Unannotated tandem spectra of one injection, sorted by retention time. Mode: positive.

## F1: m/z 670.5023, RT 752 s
s (>25%): 165.0887, 558.3768, 670.5032
m (5-25%): 84.0468, 175.0315, 177.0809, 199.0597, 206.9413, 207.2130, 217.0882, 251.2399, 260.1587, 276.1721, 283.2632, 332.2645, 389.3153, 429.2354, 447.2610, 491.0444, 559.3723, 562.0214, 572.5458, 579.5207, 611.3070, 613.5698, 641.3468, 644.7391, 668.3930

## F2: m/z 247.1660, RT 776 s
s (>25%): 124.0858
m (5-25%): 102.0885, 105.0664, 115.0530, 118.9664, 121.0614, 121.1007, 124.1383, 125.0841, 126.0905, 146.0534, 147.0648, 148.0870, 149.0766, 162.0707, 163.1073, 172.0865, 173.0800, 175.0619, 187.0872, 188.1048, 193.1553, 202.0969, 203.1068, 203.1382, 205.1006, 215.0832, 233.0819

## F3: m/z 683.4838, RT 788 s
s (>25%): 615.4929
m (5-25%): 149.1301, 161.0929, 164.1169, 165.1192, 166.0964, 167.1047, 178.1005, 184.9781, 214.0207, 236.9675, 264.2752, 321.0449, 351.2496, 355.1197, 372.1339, 375.0000, 402.0144, 406.1260, 413.2958, 426.4720, 459.3941, 462.0436, 616.5038, 617.5091, 637.1747, 668.9049, 681.4553

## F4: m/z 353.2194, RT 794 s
s (>25%): 148.0860, 172.0912, 184.0726, 230.1393, 254.1377, 351.3395
m (5-25%): 88.0721, 124.0861, 125.0903, 143.0137, 150.0783, 170.9969, 189.1102, 199.0840, 211.0098, 213.1162, 213.9798, 216.9267, 247.1696, 257.2711, 264.2621, 265.2799, 272.1547, 297.1967, 298.2153, 312.1848, 313.3378, 351.2009

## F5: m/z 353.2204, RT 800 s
s (>25%): 148.0847, 230.1385
m (5-25%): 99.1001, 107.0592, 114.0936, 119.0859, 121.0758, 124.0831, 125.0860, 130.0838, 149.0902, 159.0728, 160.8988, 172.0880, 176.8640, 184.0732, 185.9202, 186.0314, 189.1232, 213.1120, 214.8708, 231.1442, 232.1213, 254.1438, 255.1524, 264.0654, 265.8158, 297.1354

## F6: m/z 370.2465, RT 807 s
s (>25%): 124.0830
m (5-25%): 84.9567, 94.0736, 107.0563, 124.0099, 124.1110, 139.0057, 148.0639, 148.0835, 149.0756, 149.1301, 158.9296, 165.1103, 172.8501, 183.0554, 186.9297, 194.9803, 206.0383, 245.8557, 268.2592, 269.2610, 270.7415, 295.9131, 296.2791, 304.9015, 306.8533, 320.8097, 323.9719

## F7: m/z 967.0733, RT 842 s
s (>25%): 922.0126, 923.0045
m (5-25%): 207.1479, 536.3304, 620.2025, 695.0853, 750.6562, 761.6427, 772.6649, 777.6401, 790.9725, 812.6024, 822.5829, 833.6629, 840.8409, 866.5223, 887.9698, 900.9056, 906.5406, 921.6853, 921.9218, 923.1403, 924.0091, 925.1920, 927.3848, 956.8098
w (<5%): 790.5589, 938.3006

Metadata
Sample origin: Pseudomonas aeruginosa
MS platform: maXis
Strain: PAO1
Treatment: bicarbonate
Data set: Bicarbonate and Pseudomonas 3D
